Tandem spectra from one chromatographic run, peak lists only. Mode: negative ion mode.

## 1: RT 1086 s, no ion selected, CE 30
59.0   80% / 116.9   31% / 127.0   71% / 129.0   21% / 141.0   100% / 143.0   43% / 157.0   36% / 193.0   31% / 216.9   17% / 217.0   42% / 232.0   35% / 235.0   21% / 241.0   17% / 292.0   21%

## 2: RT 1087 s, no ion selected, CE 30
59.0   59% / 71.0   21% / 117.0   33% / 119.0   15% / 127.0   41% / 132.9   15% / 141.0   100% / 143.0   35% / 157.0   38% / 203.0   26% / 217.0   49% / 220.9   15% / 232.0   21% / 241.0   28%

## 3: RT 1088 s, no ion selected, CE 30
59.0   70% / 101.0   20% / 108.9   17% / 116.9   25% / 117.0   20% / 127.0   81% / 132.9   28% / 141.0   100% / 143.0   23% / 157.0   63% / 173.0   20% / 203.0   26% / 217.0   66% / 232.0   26%

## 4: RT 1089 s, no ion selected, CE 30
59.0   57% / 113.0   17% / 116.9   20% / 117.0   34% / 127.0   51% / 131.0   20% / 132.9   29% / 141.0   100% / 157.0   57% / 181.1   17% / 193.0   20% / 203.0   29% / 217.0   66% / 233.0   17%

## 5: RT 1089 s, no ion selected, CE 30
59.0   92% / 108.9   21% / 116.9   34% / 117.0   36% / 127.0   78% / 132.9   34% / 141.0   100% / 143.0   58% / 157.0   65% / 159.0   21% / 163.0   31% / 175.0   34% / 203.0   27% / 217.0   100%

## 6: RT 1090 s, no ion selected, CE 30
59.0   83% / 113.0   27% / 117.0   53% / 127.0   70% / 130.9   28% / 132.9   32% / 141.0   100% / 143.0   27% / 157.0   80% / 175.0   27% / 203.0   40% / 217.0   87% / 232.0   36% / 243.0   32%

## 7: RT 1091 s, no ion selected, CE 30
59.0   100% / 99.9   30% / 103.0   18% / 113.0   21% / 117.0   33% / 127.0   58% / 141.0   91% / 143.0   42% / 157.0   64% / 203.0   21% / 217.0   61% / 218.9   19% / 241.0   19% / 243.0   21%

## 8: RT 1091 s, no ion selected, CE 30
59.0   79% / 92.9   21% / 116.9   57% / 118.9   25% / 127.0   94% / 129.0   25% / 141.0   100% / 143.0   71% / 157.0   68% / 181.1   32% / 217.0   68% / 233.0   25% / 239.0   29% / 241.0   25%

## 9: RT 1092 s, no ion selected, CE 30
59.0   48% / 60.0   20% / 108.9   24% / 113.0   44% / 116.9   56% / 117.0   40% / 127.0   47% / 129.0   20% / 132.9   24% / 141.0   100% / 157.0   56% / 203.0   28% / 217.0   84% / 459.3   28%

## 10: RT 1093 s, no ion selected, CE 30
59.0   100% / 99.9   24% / 101.0   20% / 103.0   24% / 110.9   20% / 116.9   48% / 117.0   20% / 127.0   47% / 133.0   22% / 141.0   64% / 143.0   28% / 157.0   64% / 203.0   32% / 217.0   72%

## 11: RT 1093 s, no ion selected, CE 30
59.0   63% / 71.0   25% / 99.9   21% / 113.0   25% / 116.9   57% / 117.0   46% / 127.0   57% / 141.0   100% / 143.0   29% / 157.0   82% / 203.0   29% / 217.0   68% / 241.0   36% / 459.3   29%

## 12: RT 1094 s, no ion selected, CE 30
59.0   36% / 113.0   18% / 116.9   27% / 117.0   16% / 118.9   16% / 127.0   25% / 132.9   26% / 141.0   100% / 143.0   26% / 157.0   32% / 203.0   20% / 217.0   36% / 218.9   14% / 225.0   16%

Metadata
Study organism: Drosophila melanogaster
MS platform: Waters Xevo QTofMS
This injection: sex: male; organism: Drosophila melanogaster; genotype: wild-type; age: 7 days; straine: w1118
Project: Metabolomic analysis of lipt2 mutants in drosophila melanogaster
